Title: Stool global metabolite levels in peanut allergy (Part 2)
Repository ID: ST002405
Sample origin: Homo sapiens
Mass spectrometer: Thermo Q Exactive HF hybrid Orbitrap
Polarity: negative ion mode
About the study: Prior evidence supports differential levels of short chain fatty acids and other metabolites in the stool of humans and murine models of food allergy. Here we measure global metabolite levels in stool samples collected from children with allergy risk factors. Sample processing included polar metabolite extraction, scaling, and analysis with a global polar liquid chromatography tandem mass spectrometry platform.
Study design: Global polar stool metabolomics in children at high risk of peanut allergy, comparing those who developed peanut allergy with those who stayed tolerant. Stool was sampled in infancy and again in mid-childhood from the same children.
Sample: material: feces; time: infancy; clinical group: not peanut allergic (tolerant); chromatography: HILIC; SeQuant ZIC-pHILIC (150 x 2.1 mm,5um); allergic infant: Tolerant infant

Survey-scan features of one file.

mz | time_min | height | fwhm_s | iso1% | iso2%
203.1032 | 14.27 | 4.1e4 | 15 | 10 | -
93.0003 | 14.27 | 3.9e4 | 21 | - | -
188.9389 | 14.29 | 1.6e5 | 65 | - | -
307.1509 | 14.32 | 6.3e4 | 52 | - | -
228.9315 | 14.34 | 6.5e4 | 65 | - | -
340.1245 | 14.34 | 4.8e4 | 17 | - | -
172.9574 | 14.36 | 1.6e5 | 67 | - | -
101.0598 | 14.36 | 6.6e4 | 36 | - | -
184.9673 | 14.36 | 4.7e4 | 69 | - | -
156.9425 | 14.38 | 8.5e4 | 26 | - | -
96.9763 | 14.38 | 4.5e4 | 20 | - | -
89.0384 | 14.40 | 5.3e4 | 16 | - | -
168.9807 | 14.42 | 1.8e5 | 12 | - | -
166.9569 | 14.42 | 1.6e5 | 67 | - | -
276.0546 | 14.42 | 7.5e4 | 16 | - | -
162.9595 | 14.42 | 7.0e4 | 66 | - | -
143.0707 | 14.42 | 4.5e4 | 44 | 10 | -
122.9668 | 14.45 | 1.3e5 | 54 | - | -
101.0597 | 14.45 | 4.4e4 | 9 | - | -
89.0080 | 14.51 | 5.4e4 | 19 | - | -
146.9653 | 14.53 | 1.3e5 | 58 | - | -
187.0243 | 14.53 | 5.7e4 | 13 | - | -
161.0450 | 14.53 | 4.4e4 | 33 | 5 | -
222.9144 | 14.53 | 4.4e4 | 68 | - | -
355.0881 | 14.55 | 1.7e5 | 14 | 6 | 3
134.9605 | 14.55 | 4.8e4 | 67 | - | -
189.0876 | 14.64 | 1.0e5 | 13 | - | -
89.0387 | 14.66 | 5.3e4 | 13 | - | -
105.9350 | 14.71 | 4.2e4 | 11 | - | -
663.1988 | 14.73 | 4.1e4 | 29 | - | -
94.9627 | 14.75 | 4.0e4 | 5 | - | -
235.9533 | 14.78 | 7.2e4 | 35 | - | -
92.0205 | 14.80 | 5.4e4 | 82 | - | -
351.0566 | 14.82 | 1.2e5 | 5 | - | -
205.0349 | 14.82 | 1.1e5 | 7 | - | -
96.9759 | 14.82 | 1.0e5 | 12 | - | -
203.0195 | 14.82 | 8.8e4 | 5 | - | -
224.9058 | 14.82 | 4.8e4 | 9 | - | -
319.0780 | 14.82 | 4.8e4 | 5 | - | -
96.9412 | 14.82 | 4.2e4 | 14 | - | -
344.0291 | 14.84 | 1.6e5 | 5 | - | -
260.8734 | 14.84 | 5.1e4 | 8 | - | -
168.9806 | 14.84 | 5.1e4 | 5 | - | -
101.0598 | 14.88 | 6.5e4 | 29 | - | -
111.0192 | 14.88 | 5.5e4 | 5 | - | -
91.0389 | 14.88 | 5.3e4 | 47 | - | -
152.9167 | 14.88 | 4.8e4 | 8 | - | -
93.0178 | 14.88 | 4.3e4 | 8 | - | -
194.9760 | 14.90 | 1.9e5 | 6 | - | -
93.0003 | 14.93 | 5.3e4 | 34 | - | -
171.1385 | 14.93 | 5.1e4 | 25 | - | -
330.8417 | 14.93 | 4.9e4 | 15 | - | -
129.0550 | 14.93 | 4.5e4 | 13 | - | -
111.0076 | 14.93 | 3.9e4 | 4 | - | -
174.9367 | 14.95 | 1.6e5 | 16 | - | -
89.0385 | 14.95 | 6.8e4 | 14 | - | -
218.9048 | 14.95 | 6.2e4 | 14 | - | -
103.9980 | 14.95 | 4.6e4 | 25 | - | -
94.9632 | 14.95 | 3.9e4 | 18 | - | -
94.9962 | 14.95 | 3.8e4 | 21 | - | -
236.9377 | 14.97 | 2.0e5 | 9 | - | -
336.8586 | 14.97 | 1.8e5 | 17 | - | -
121.0286 | 14.97 | 1.2e5 | 23 | - | -
517.1407 | 14.97 | 1.1e5 | 29 | 29 | -
180.9418 | 14.97 | 1.1e5 | 13 | - | -
176.9162 | 14.97 | 8.6e4 | 9 | - | -
254.8939 | 14.97 | 8.4e4 | 10 | - | -
143.0707 | 14.97 | 7.6e4 | 33 | - | -
292.8948 | 14.97 | 5.6e4 | 9 | - | -
129.0547 | 14.97 | 5.1e4 | 12 | - | -
74.9922 | 14.97 | 4.5e4 | 14 | - | -
128.0345 | 14.97 | 4.2e4 | 15 | - | -
111.0188 | 14.97 | 4.1e4 | 9 | - | -
115.0392 | 14.97 | 4.0e4 | 18 | - | -
93.0178 | 14.97 | 3.9e4 | 13 | - | -
97.9582 | 14.99 | 1.8e5 | 10 | - | -
456.8075 | 14.99 | 1.0e5 | 15 | - | -
152.9170 | 14.99 | 9.9e4 | 19 | - | -
434.8258 | 14.99 | 9.4e4 | 12 | - | -
136.9518 | 14.99 | 7.4e4 | 10 | - | -
171.1385 | 14.99 | 6.1e4 | 79 | - | -
97.1860 | 14.99 | 5.1e4 | 13 | - | -
105.9350 | 14.99 | 4.5e4 | 24 | - | -
96.7328 | 14.99 | 4.5e4 | 10 | - | -
138.9395 | 14.99 | 4.4e4 | 12 | - | -
576.7579 | 14.99 | 4.2e4 | 9 | - | -
232.8740 | 14.99 | 4.0e4 | 15 | - | -
194.9777 | 15.01 | 1.2e5 | 7 | - | -
412.8435 | 15.01 | 4.3e4 | 12 | - | -
103.0391 | 15.01 | 3.9e4 | 30 | - | -
75.0076 | 15.03 | 4.3e4 | 106 | - | -
173.0503 | 15.06 | 1.1e5 | 9 | - | -
98.9642 | 15.06 | 6.3e4 | 5 | - | -
101.0597 | 15.06 | 4.9e4 | 7 | - | -
130.0217 | 15.06 | 4.0e4 | 14 | - | -
103.9979 | 15.06 | 4.0e4 | 18 | - | -
288.9869 | 15.08 | 1.4e5 | 9 | 5 | -
238.8909 | 15.08 | 1.1e5 | 22 | - | -
180.9420 | 15.08 | 7.6e4 | 10 | - | -
358.8401 | 15.08 | 4.0e4 | 12 | - | -
89.0079 | 15.10 | 6.3e4 | 18 | - | -
260.8733 | 15.10 | 5.8e4 | 10 | - | -
111.0189 | 15.10 | 4.4e4 | 25 | - | -
449.0240 | 15.12 | 1.2e5 | 8 | 11 | -
101.0597 | 15.12 | 6.6e4 | 20 | - | -
294.9934 | 15.14 | 6.5e4 | 9 | - | -
158.9339 | 15.16 | 1.4e5 | 20 | - | -
76.9689 | 15.16 | 4.1e4 | 13 | - | -
115.0392 | 15.16 | 4.0e4 | 13 | - | -
189.0402 | 15.16 | 3.9e4 | 9 | - | -
143.0707 | 15.18 | 5.6e4 | 71 | - | -
115.0755 | 15.20 | 8.7e4 | 27 | - | -
156.9426 | 15.20 | 7.2e4 | 9 | - | -
224.9059 | 15.20 | 5.8e4 | 21 | - | -
164.0710 | 15.23 | 4.9e4 | 48 | - | -
129.0550 | 15.23 | 4.5e4 | 29 | - | -
98.0237 | 15.23 | 3.8e4 | 43 | - | -
174.9817 | 15.27 | 1.3e5 | 8 | - | -
352.0601 | 15.27 | 9.2e4 | 17 | 19 | -
105.9350 | 15.27 | 4.5e4 | 18 | - | -
89.0384 | 15.30 | 6.0e4 | 18 | - | -
157.1228 | 15.32 | 1.5e5 | 184 | - | -
197.0061 | 15.32 | 7.1e4 | 12 | - | -
373.0386 | 15.32 | 5.7e4 | 17 | - | -
87.0077 | 15.34 | 9.5e4 | 91 | - | -
80.0107 | 15.34 | 7.6e4 | 193 | - | -
89.0085 | 15.34 | 5.3e4 | 9 | - | -
131.0342 | 15.34 | 4.4e4 | 16 | - | -
111.0191 | 15.34 | 3.9e4 | 29 | - | -
175.0665 | 15.36 | 1.3e5 | 4 | - | -
93.0003 | 15.36 | 4.8e4 | 45 | - | -
91.0390 | 15.36 | 4.7e4 | 20 | - | -
174.9816 | 15.38 | 1.2e5 | 12 | 6 | -
164.0712 | 15.40 | 3.9e4 | 108 | - | -
146.9653 | 15.45 | 1.5e5 | 18 | - | -
143.0709 | 15.47 | 5.5e4 | 13 | - | -
89.0385 | 15.51 | 5.7e4 | 9 | - | -
105.9350 | 15.53 | 4.1e4 | 18 | - | -
76.9689 | 15.60 | 5.1e4 | 416 | - | -
369.0673 | 15.62 | 1.1e5 | 16 | 15 | -
115.0392 | 15.64 | 4.3e4 | 27 | - | -
91.0388 | 15.66 | 5.5e4 | 15 | - | -
129.0550 | 15.68 | 3.8e4 | 33 | - | -
166.0537 | 15.70 | 1.1e5 | 670 | - | -
89.0079 | 15.74 | 6.0e4 | 9 | - | -
161.0450 | 15.74 | 5.1e4 | 128 | 6 | -
94.9627 | 15.74 | 4.1e4 | 19 | - | -
74.9897 | 15.76 | 5.3e4 | 78 | - | -
74.9927 | 15.78 | 7.3e4 | 102 | - | -
89.0385 | 15.80 | 5.9e4 | 11 | - | -
96.9763 | 15.85 | 4.9e4 | 11 | - | -
101.0598 | 15.87 | 7.0e4 | 59 | - | -
89.0083 | 15.87 | 5.8e4 | 18 | - | -
105.9350 | 15.87 | 4.2e4 | 21 | - | -
308.1544 | 15.89 | 1.4e5 | 54 | - | -
129.0549 | 15.93 | 4.1e4 | 11 | - | -
98.0237 | 15.93 | 3.9e4 | 34 | - | -
74.0236 | 15.93 | 3.9e4 | 111 | - | -
115.0392 | 15.95 | 3.9e4 | 7 | - | -
143.1071 | 15.99 | 1.4e5 | 32 | - | -
87.0441 | 15.99 | 1.1e5 | 358 | - | -
121.0287 | 16.01 | 1.4e5 | 57 | 7 | -
89.0389 | 16.03 | 4.8e4 | 13 | - | -
96.9763 | 16.03 | 4.5e4 | 13 | - | -
101.0234 | 16.12 | 8.1e4 | 123 | - | -
91.0388 | 16.16 | 5.8e4 | 24 | - | -
89.0078 | 16.16 | 5.0e4 | 14 | - | -
96.9763 | 16.16 | 3.9e4 | 11 | - | -
89.0384 | 16.18 | 5.8e4 | 25 | - | -
121.0287 | 16.20 | 1.4e5 | 17 | - | -
143.0706 | 16.24 | 5.0e4 | 6 | - | -
143.1071 | 16.26 | 1.5e5 | 72 | - | -
92.0206 | 16.26 | 6.6e4 | 203 | - | -
85.0284 | 16.29 | 1.7e5 | 12 | 3 | -
89.0387 | 16.29 | 5.7e4 | 10 | - | -
111.0191 | 16.31 | 3.8e4 | 17 | - | -
89.0082 | 16.39 | 6.0e4 | 5 | - | -
197.0088 | 16.44 | 8.4e4 | 22 | 9 | -
111.0191 | 16.46 | 3.9e4 | 9 | - | -
96.9764 | 16.52 | 4.5e4 | 19 | - | -
89.0382 | 16.54 | 4.4e4 | 8 | - | -
87.0077 | 16.61 | 7.2e4 | 81 | - | -
369.1271 | 16.61 | 4.3e4 | 27 | 15 | -
121.0287 | 16.63 | 1.4e5 | 25 | - | -
105.9350 | 16.63 | 4.4e4 | 49 | - | -
94.9627 | 16.65 | 3.8e4 | 8 | - | -
91.0389 | 16.74 | 5.9e4 | 65 | - | -
96.9763 | 16.74 | 4.3e4 | 16 | - | -
140.9651 | 16.76 | 4.0e4 | 33 | - | -
94.9632 | 16.76 | 3.9e4 | 6 | - | -
89.0082 | 16.82 | 5.8e4 | 27 | - | -
116.9277 | 16.82 | 4.7e4 | 18 | - | -
121.0287 | 16.91 | 1.3e5 | 28 | - | -
225.0072 | 16.91 | 5.7e4 | 13 | - | -
89.0381 | 16.95 | 4.3e4 | 23 | - | -
74.9927 | 16.99 | 5.8e4 | 18 | - | -
105.9349 | 17.08 | 4.1e4 | 25 | - | -
175.0243 | 17.10 | 6.5e4 | 15 | - | -
263.0407 | 17.10 | 5.9e4 | 16 | 22 | -
89.0078 | 17.10 | 5.0e4 | 5 | - | -
